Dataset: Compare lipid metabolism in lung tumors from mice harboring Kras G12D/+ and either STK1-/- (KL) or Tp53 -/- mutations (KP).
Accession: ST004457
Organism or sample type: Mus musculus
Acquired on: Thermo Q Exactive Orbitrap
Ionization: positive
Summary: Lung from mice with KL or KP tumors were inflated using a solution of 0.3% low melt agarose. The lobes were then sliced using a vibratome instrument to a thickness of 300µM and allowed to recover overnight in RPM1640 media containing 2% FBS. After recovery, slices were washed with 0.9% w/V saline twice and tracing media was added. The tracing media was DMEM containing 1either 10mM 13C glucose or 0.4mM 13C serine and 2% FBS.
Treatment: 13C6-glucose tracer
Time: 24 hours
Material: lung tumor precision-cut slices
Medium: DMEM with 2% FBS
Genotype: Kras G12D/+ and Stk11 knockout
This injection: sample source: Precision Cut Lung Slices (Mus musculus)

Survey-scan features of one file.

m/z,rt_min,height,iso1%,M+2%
1486.083,11.58,2.5e7,95,52
706.538,11.59,2.7e9,43,12
709.546,11.59,4.1e8,41,16
1412.068,11.59,2.7e8,83,39
719.580,11.59,7.9e7,62,79
718.576,11.59,6.6e7,-,-
714.563,11.59,6.0e7,-,-
712.556,11.59,5.2e7,-,-
723.593,11.59,4.6e7,41,56
729.614,11.59,2.6e7,52,108
733.627,11.60,1.9e7,36,58
717.573,11.61,8.1e7,-,-
715.566,11.61,6.6e7,-,-
716.570,11.61,6.6e7,-,-
713.560,11.61,4.9e7,-,-
727.607,11.61,2.1e7,75,-
728.519,11.62,1.6e7,-,-
1462.083,11.64,9.9e6,95,-
768.553,11.64,9.2e6,58,15
744.552,11.65,2.4e7,47,-
806.568,11.65,2.1e7,58,-
738.505,11.65,2.0e7,43,13
764.558,11.65,1.3e7,39,-
809.579,11.65,8.8e6,43,-
782.569,11.66,8.3e7,44,-
605.550,11.66,3.2e7,43,10
641.302,11.66,3.0e7,28,4
785.578,11.66,2.6e7,37,12
738.645,11.66,1.8e7,46,10
794.589,11.66,1.1e7,48,13
740.557,11.67,1.7e7,44,11
729.590,11.67,1.3e7,47,10
1438.084,11.68,8.2e7,81,41
790.558,11.68,2.8e7,42,12
1514.113,11.68,9.6e6,88,44
525.537,11.68,9.0e6,34,-
744.592,11.70,1.6e7,-,-
740.579,11.70,1.1e7,-,-
755.538,11.70,8.0e6,-,-
747.602,11.71,2.5e7,42,68
743.589,11.71,2.0e7,-,-
739.575,11.71,1.2e7,-,-
736.565,11.72,1.1e8,27,11
741.582,11.72,1.5e7,-,-
742.585,11.72,1.4e7,-,-
1464.099,11.74,4.7e8,88,44
745.595,11.74,2.4e7,66,-
1437.136,11.74,1.6e7,84,42
735.562,11.76,3.3e8,-,-
705.590,11.76,2.0e8,44,11
732.553,11.76,3.9e9,44,11
754.534,11.76,1.9e7,-,-
1422.052,11.76,9.2e6,96,41
690.506,11.78,4.4e7,37,9
823.748,11.78,3.8e7,49,19
820.737,11.78,2.8e7,54,29
1538.115,11.81,1.4e8,94,-
806.569,11.82,1.9e9,52,15
809.578,11.82,2.7e8,42,10
828.550,11.82,1.1e7,48,13
821.618,11.82,1.0e7,45,54
817.604,11.82,8.6e6,69,106
1512.099,11.82,8.0e6,76,-
1612.130,11.83,8.5e7,95,54
1588.130,11.84,6.9e7,96,55
1514.114,11.84,3.2e7,85,-
1526.114,11.84,1.3e7,85,45
764.557,11.84,1.2e7,45,-
720.553,11.85,1.7e8,41,11
723.563,11.85,2.5e7,36,12
1490.115,11.85,2.0e7,86,50
1564.130,11.86,9.3e7,91,53
764.521,11.86,7.3e7,46,13
1478.115,11.86,1.3e7,83,52
1502.108,11.86,1.1e7,106,43
782.568,11.87,1.2e9,50,14
785.578,11.87,2.5e8,42,10
767.531,11.87,3.3e7,43,14
1540.130,11.89,1.2e8,91,48
690.542,11.89,4.1e7,42,7
771.612,11.90,1.9e7,53,88
758.569,11.91,1.7e9,46,13
761.578,11.91,3.8e8,42,11
1516.130,11.91,1.1e8,88,48
1522.083,11.91,1.6e7,81,47
765.591,11.91,1.1e7,72,109
722.511,11.92,2.5e7,42,10
1498.083,11.92,1.9e7,100,55
769.605,11.92,1.5e7,67,-
775.625,11.92,1.2e7,39,43
766.573,11.94,1.8e7,42,-
1474.081,11.94,9.9e6,91,47
740.522,11.95,1.6e8,44,11
716.522,11.95,1.4e8,43,10
743.532,11.95,4.3e7,40,11
719.532,11.95,3.0e7,35,8
1450.120,11.95,1.6e7,94,48
692.558,11.96,1.9e8,41,11
832.584,11.96,2.0e7,48,15
790.537,11.98,1.8e7,48,14
724.528,11.98,1.7e7,42,11
808.584,11.99,2.8e8,51,15
811.594,11.99,7.3e7,41,13
749.579,12.00,1.7e7,36,-
746.569,12.01,1.5e8,44,12
751.600,12.01,3.6e7,41,11
769.547,12.03,1.8e7,38,15
784.583,12.04,3.2e8,-,-
716.558,12.04,1.5e8,44,-
787.594,12.04,9.9e7,42,13
766.537,12.04,7.5e7,44,13
742.538,12.04,6.2e7,39,8
870.753,12.04,1.0e7,62,25
745.548,12.04,9.8e6,-,-
873.764,12.04,1.3e7,58,19
674.511,12.05,5.5e7,43,8
714.618,12.05,8.5e6,52,-
718.574,12.06,3.1e8,45,10
947.779,12.06,1.1e7,62,23
820.584,12.06,1.0e7,59,17
772.584,12.06,8.0e6,38,14
790.573,12.07,1.7e8,51,12
731.606,12.07,7.4e7,43,12
1452.135,12.08,2.8e7,85,44
520.508,12.08,2.3e7,35,10
1518.145,12.08,1.9e7,98,55
1492.130,12.08,1.1e7,90,-
538.519,12.09,1.6e7,38,7
1524.133,12.09,1.5e7,102,-
756.550,12.09,1.2e7,43,-
746.608,12.11,5.7e7,-,-
753.632,12.11,2.2e7,52,75
734.569,12.12,3.1e9,45,13
737.578,12.12,5.8e8,39,11
749.618,12.12,5.9e7,54,69
759.652,12.12,2.4e7,48,91
757.645,12.12,1.9e7,68,-
763.665,12.12,1.6e7,41,58
1468.130,12.13,4.6e8,89,44
747.611,12.13,6.2e7,-,-
745.605,12.13,5.8e7,-,-
744.601,12.13,5.1e7,-,-
748.614,12.13,4.9e7,-,-
743.598,12.13,4.3e7,-,-
742.594,12.13,3.8e7,-,-
741.591,12.13,3.1e7,-,-
1482.088,12.15,3.6e7,86,-
768.579,12.15,9.3e6,-,-
1500.134,12.16,2.1e7,91,-
748.526,12.17,1.4e8,48,12
1526.151,12.17,2.3e7,79,-
766.573,12.17,9.4e7,49,-
792.589,12.18,1.2e8,52,14
1458.089,12.19,4.4e7,89,48
742.573,12.19,4.1e7,41,-
1472.049,12.20,8.2e6,86,85
724.528,12.21,3.9e8,44,11
1502.149,12.21,2.6e7,85,-
1448.048,12.21,1.4e7,84,47
669.334,12.22,1.6e7,27,-
753.553,12.22,1.5e7,42,14
706.574,12.22,1.5e7,45,17
768.589,12.23,3.3e8,50,13
1494.147,12.23,6.9e7,88,46
700.527,12.23,5.6e7,44,8
1484.102,12.23,2.7e7,100,-
774.542,12.23,1.0e7,56,15
1528.165,12.24,2.8e7,98,47
1504.164,12.24,2.0e7,90,45
744.590,12.24,1.4e8,45,10
766.603,12.24,1.7e7,70,-
769.613,12.25,1.1e7,-,-
773.627,12.26,1.7e7,62,-
760.585,12.27,1.7e9,48,14
763.594,12.27,3.9e8,40,14
1520.162,12.27,1.0e8,94,43
771.620,12.27,1.5e7,73,-
770.617,12.27,9.8e6,-,-
729.553,12.28,2.4e7,41,11
775.634,12.28,1.9e7,44,70
726.543,12.29,1.2e8,47,11
718.538,12.31,1.1e8,39,10
750.543,12.31,1.0e8,44,10
702.544,12.31,2.1e7,42,9
721.548,12.31,1.7e7,41,15
733.622,12.31,1.8e7,55,-
748.585,12.33,7.1e7,44,12
540.535,12.33,5.4e7,38,8
783.637,12.33,1.0e7,53,15
794.605,12.34,1.0e8,51,14
944.769,12.34,2.0e7,-,-
947.780,12.36,3.8e7,60,22
755.569,12.36,1.1e7,35,15
1594.178,12.36,8.2e6,93,-
752.559,12.37,6.0e7,46,13
770.605,12.37,4.9e7,47,-
714.618,12.37,3.5e7,54,15
803.631,12.37,3.1e7,53,15
945.773,12.37,1.4e7,44,-
834.600,12.38,3.6e8,54,17
795.563,12.38,3.2e7,42,16
792.553,12.39,1.9e8,50,15
1570.175,12.39,8.3e6,97,-
810.600,12.42,6.0e8,51,16
813.609,12.42,1.3e8,44,16
1620.193,12.42,1.3e7,102,66
751.594,12.42,9.7e6,49,20
1596.193,12.43,2.3e7,90,50
1573.196,12.44,1.5e7,58,59
1554.143,12.44,9.9e6,115,57
721.581,12.44,9.6e6,60,27
1578.146,12.44,9.1e6,92,58
786.600,12.45,6.9e8,50,17
768.553,12.45,2.9e8,48,14
1528.168,12.45,2.0e7,95,52
726.600,12.45,8.9e6,48,100
718.574,12.46,7.2e8,46,-
789.610,12.46,1.8e8,42,17
1504.168,12.46,3.4e7,87,-
1572.192,12.46,1.5e7,-,-
744.553,12.47,1.2e8,44,12
1436.142,12.47,2.1e7,93,-
1486.120,12.47,9.0e6,102,-
809.653,12.48,3.6e7,50,-
747.563,12.48,1.5e7,34,18
676.527,12.49,2.2e7,-,-
1438.156,12.50,2.3e7,93,-
677.531,12.52,8.9e6,-,-
1440.171,12.52,2.9e7,75,36
730.624,12.52,1.2e7,71,96
720.589,12.53,9.0e8,44,11
726.610,12.53,1.1e7,62,91
839.626,12.53,1.1e7,40,19
742.572,12.53,9.9e6,46,-
734.636,12.53,9.6e6,67,44
836.616,12.54,5.2e7,54,16
779.632,12.55,5.9e7,-,-
794.569,12.55,3.6e7,46,15
774.600,12.55,2.3e7,44,14
780.635,12.58,2.8e7,26,6
550.628,12.58,1.6e7,39,11
744.590,12.59,1.3e8,48,-
829.647,12.59,1.8e7,58,15
871.757,12.59,1.5e7,38,-
702.543,12.60,3.4e8,41,9
1404.079,12.60,1.0e7,95,46
873.764,12.61,2.5e7,57,-
870.754,12.62,2.7e7,-,-
754.564,12.62,1.2e7,46,12
608.524,12.62,8.6e6,46,11
706.539,12.65,8.9e6,50,19
746.605,12.66,4.4e8,47,12
663.453,12.66,2.0e8,45,11
812.616,12.66,1.4e8,50,19
704.559,12.66,8.2e7,44,12
815.626,12.66,2.6e7,47,21
818.605,12.66,1.9e7,49,-
707.568,12.66,1.8e7,39,13
680.480,12.66,1.8e7,49,12
770.569,12.68,3.2e7,46,15
776.558,12.69,1.1e8,48,-
796.621,12.69,7.2e7,49,15
759.637,12.69,5.7e7,42,11
755.578,12.69,1.4e7,30,48
682.540,12.70,1.5e7,48,15
685.550,12.70,1.1e7,44,11
1524.195,12.73,9.3e6,95,52
762.600,12.74,5.5e8,46,14
765.610,12.74,1.6e8,44,16
794.605,12.75,3.3e7,52,-
794.709,12.75,2.3e7,46,13
752.559,12.76,1.7e8,49,-
778.574,12.76,3.5e7,48,12
820.621,12.76,3.1e7,50,-
558.509,12.79,2.4e7,36,8
561.519,12.79,1.7e7,38,12
658.540,12.79,9.3e6,52,15
661.550,12.79,8.6e6,-,-
523.472,12.79,6.3e7,37,10
728.559,12.79,5.7e7,43,-
526.482,12.79,4.1e7,35,12
785.653,12.83,1.0e8,50,15
796.620,12.83,7.3e7,52,14
697.365,12.83,4.0e7,32,5
757.584,12.83,1.1e7,43,20
754.574,12.84,6.2e7,47,13
634.540,12.84,1.3e7,43,11
788.616,12.86,6.5e8,49,17
791.625,12.86,1.6e8,44,20
772.621,12.86,5.9e7,48,11
730.575,12.86,1.4e7,44,9
746.569,12.86,1.6e8,47,13
1576.225,12.86,1.3e7,96,63
796.585,12.89,4.0e7,52,18
841.641,12.89,1.0e7,-,-
1599.277,12.90,8.4e6,112,59
838.631,12.91,4.8e7,49,17
811.668,12.92,8.0e8,53,16
833.650,12.93,1.3e7,54,16
584.525,12.93,7.4e7,37,7
587.534,12.93,2.7e7,35,8
780.591,12.93,9.0e6,51,-
552.498,12.95,3.4e7,34,8
761.653,12.95,9.4e6,48,-
549.488,12.96,9.6e7,41,8
568.566,12.96,1.2e7,42,14
822.637,12.96,9.1e6,56,-
831.695,12.98,1.4e7,53,14
658.540,13.00,1.2e8,47,13
661.550,13.00,9.0e7,41,9
644.524,13.00,1.0e7,37,12
641.514,13.01,1.4e7,47,15
616.530,13.02,3.1e7,39,9
849.764,13.05,1.2e8,51,16
846.754,13.05,1.1e8,61,21
814.631,13.05,7.4e7,50,18
817.641,13.05,1.9e7,47,-
787.669,13.05,1.6e7,55,23
758.221,13.08,1.0e7,64,47
973.795,13.09,2.3e7,66,-
970.785,13.09,1.9e7,-,-
637.550,13.10,6.0e7,41,8
923.780,13.11,1.5e8,-,-
634.540,13.11,1.2e8,43,12
873.764,13.11,3.3e7,-,-
617.513,13.11,2.8e7,40,10
599.503,13.11,1.6e7,43,10
620.523,13.11,1.3e7,41,9
837.684,13.11,9.7e6,53,19
639.495,13.11,9.3e6,36,9
746.605,13.13,2.8e7,48,-
798.637,13.13,1.1e7,51,14
924.783,13.13,9.0e7,32,-
874.767,13.13,1.8e7,-,-
687.566,13.13,1.1e7,42,13
626.586,13.13,9.8e6,39,11
864.647,13.13,9.2e6,52,18
920.770,13.14,1.1e8,69,27
684.556,13.14,2.4e7,49,13
870.754,13.14,2.0e7,58,-
971.789,13.14,1.4e7,41,-
644.597,13.14,1.3e7,46,12
610.540,13.16,1.8e8,41,11
575.503,13.16,1.0e8,40,10
613.550,13.16,1.0e8,36,8
578.513,13.16,5.8e7,36,7
799.668,13.16,3.0e7,50,14
615.495,13.16,1.4e7,39,8
840.647,13.17,1.3e7,50,-
748.621,13.20,4.6e7,43,13
815.690,13.20,2.5e7,30,24
565.566,13.20,1.8e7,41,7
730.574,13.22,9.1e7,44,10
660.556,13.24,3.3e7,42,13
780.590,13.24,2.5e7,55,14
663.566,13.24,2.3e7,37,10
824.652,13.25,3.2e7,50,17
772.621,13.25,1.7e7,47,-
603.571,13.27,1.0e7,37,9
636.556,13.29,4.3e7,41,10
639.566,13.29,2.0e7,42,9
690.618,13.29,1.7e7,51,13
568.534,13.29,1.2e7,36,9
616.529,13.29,8.7e6,39,-
732.590,13.30,2.8e7,46,14
601.519,13.30,1.8e7,40,11
804.590,13.31,8.6e6,53,12
774.637,13.32,4.1e7,49,15
809.650,13.33,1.1e7,48,-
787.668,13.34,4.4e8,51,15
813.684,13.40,1.4e9,52,15
822.739,13.40,2.7e7,50,14
1626.360,13.40,2.1e7,97,58
835.665,13.41,3.0e7,55,-
790.632,13.44,1.1e7,47,20
609.630,13.47,1.3e7,46,9
627.641,13.47,1.5e7,44,9
866.663,13.47,8.1e6,55,22
589.550,13.49,9.3e7,34,8
601.590,13.49,8.9e6,26,-
569.513,13.49,8.5e6,43,13
599.583,13.49,8.4e6,51,-
564.546,13.50,1.6e7,47,-
594.505,13.50,8.9e6,34,-
586.540,13.51,1.1e8,38,11
568.560,13.51,1.3e7,31,-
591.495,13.51,9.6e6,35,13
560.533,13.51,8.8e6,-,-
551.503,13.52,2.0e8,40,11
554.513,13.52,1.8e8,35,8
566.553,13.52,1.6e7,41,-
562.540,13.52,1.1e7,-,-
817.695,13.53,1.1e7,36,42
824.652,13.53,1.0e7,54,-
576.587,13.53,7.9e6,44,-
509.492,13.54,1.0e7,32,11
725.396,13.55,3.4e7,37,6
816.647,13.59,3.8e7,52,24
620.597,13.59,1.8e7,44,16
602.586,13.59,1.6e7,45,15
